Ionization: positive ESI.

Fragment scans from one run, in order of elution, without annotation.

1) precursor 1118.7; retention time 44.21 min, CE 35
BEGIN PEAKS
	(1091.4,100)
	(1008.8,52)
	(1057.8,45)
	(610.4,38)
	(946.8,24)
	(863.6,20)
	(977.9,17)
	(1086.7,16)
	(797.7,16)
	(727.2,15)
	(667.5,14)
	(798.6,12)
	(980.6,12)
	(877.8,9)
	(948.6,8)
	(722.2,8)
	(920.0,6)
	(963.2,6)
END PEAKS

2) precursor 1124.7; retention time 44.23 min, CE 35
BEGIN PEAKS
	(1065.7,100)
	(1066.6,88)
	(1106.7,22)
	(1105.7,22)
	(994.6,8)
	(995.6,6)
	(1037.7,4)
	(1096.7,4)
	(1095.7,4)
	(1038.7,3)
	(863.5,3)
	(864.6,2)
END PEAKS

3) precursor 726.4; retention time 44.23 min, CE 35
BEGIN PEAKS
	(627.3,100)
	(609.4,86)
	(608.3,59)
	(707.7,40)
	(630.4,25)
	(351.0,25)
	(607.4,22)
	(614.4,18)
	(628.6,15)
	(562.9,14)
	(671.4,12)
	(553.7,11)
	(363.6,11)
	(706.9,11)
	(685.1,11)
	(464.6,10)
	(663.2,9)
	(275.6,8)
END PEAKS

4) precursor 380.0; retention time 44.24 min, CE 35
BEGIN PEAKS
	(312.0,100)
END PEAKS

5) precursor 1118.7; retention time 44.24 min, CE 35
BEGIN PEAKS
	(1091.6,100)
	(877.3,98)
	(1075.6,80)
	(985.7,71)
	(1008.9,69)
	(921.8,63)
	(838.1,63)
	(1000.3,60)
	(359.1,57)
	(1073.9,56)
	(962.4,54)
	(607.1,41)
	(330.0,37)
	(505.7,36)
	(745.5,35)
	(937.6,24)
	(666.6,12)
	(1101.7,10)
END PEAKS

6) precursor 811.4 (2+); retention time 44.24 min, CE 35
BEGIN PEAKS
	(736.7,100)
	(680.2,50)
	(737.5,28)
	(666.2,14)
	(1164.6,14)
	(793.6,13)
	(788.3,13)
	(722.8,13)
	(681.0,13)
	(1165.5,13)
	(789.1,9)
	(1222.6,8)
	(1066.5,6)
	(1221.6,5)
	(727.7,4)
	(1166.5,4)
	(995.5,4)
	(1065.4,3)
END PEAKS

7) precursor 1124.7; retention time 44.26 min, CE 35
BEGIN PEAKS
	(1066.6,100)
	(1065.6,76)
	(1106.6,24)
	(1105.6,18)
	(995.7,7)
	(994.6,6)
	(1038.7,5)
	(1096.7,4)
	(1095.7,3)
	(864.6,2)
END PEAKS

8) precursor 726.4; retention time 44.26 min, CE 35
BEGIN PEAKS
	(608.2,100)
	(627.3,85)
	(609.3,81)
	(613.9,48)
	(628.7,43)
	(707.4,32)
	(351.3,29)
	(613.1,27)
	(663.8,20)
	(501.4,20)
	(469.4,18)
	(708.3,18)
	(655.5,18)
	(562.9,17)
	(459.4,14)
	(614.8,12)
	(657.9,11)
	(585.5,10)
END PEAKS

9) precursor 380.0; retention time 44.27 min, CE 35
BEGIN PEAKS
	(311.9,100)
END PEAKS

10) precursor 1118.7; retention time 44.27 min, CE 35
BEGIN PEAKS
	(1091.7,100)
	(484.4,56)
	(829.9,39)
	(825.9,29)
	(341.7,27)
	(992.4,26)
	(743.6,25)
	(876.5,22)
	(799.8,21)
	(1090.4,19)
	(491.4,15)
	(949.1,14)
	(763.6,14)
	(610.3,13)
	(1101.1,11)
	(447.3,11)
	(1088.3,10)
	(877.5,9)
END PEAKS

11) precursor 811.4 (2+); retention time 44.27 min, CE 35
BEGIN PEAKS
	(737.0,100)
	(736.3,65)
	(680.1,64)
	(1164.5,18)
	(1165.5,18)
	(788.5,17)
	(722.7,16)
	(666.5,12)
	(793.7,11)
	(681.0,11)
	(665.8,10)
	(787.8,10)
	(1065.5,9)
	(727.8,8)
	(1221.6,7)
	(1222.6,7)
	(802.1,6)
	(1066.6,6)
END PEAKS

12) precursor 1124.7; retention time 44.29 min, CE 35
BEGIN PEAKS
	(1066.6,100)
	(1065.6,28)
	(1106.6,24)
	(995.6,7)
	(1105.6,6)
	(1038.6,4)
	(1096.7,3)
	(994.6,3)
END PEAKS
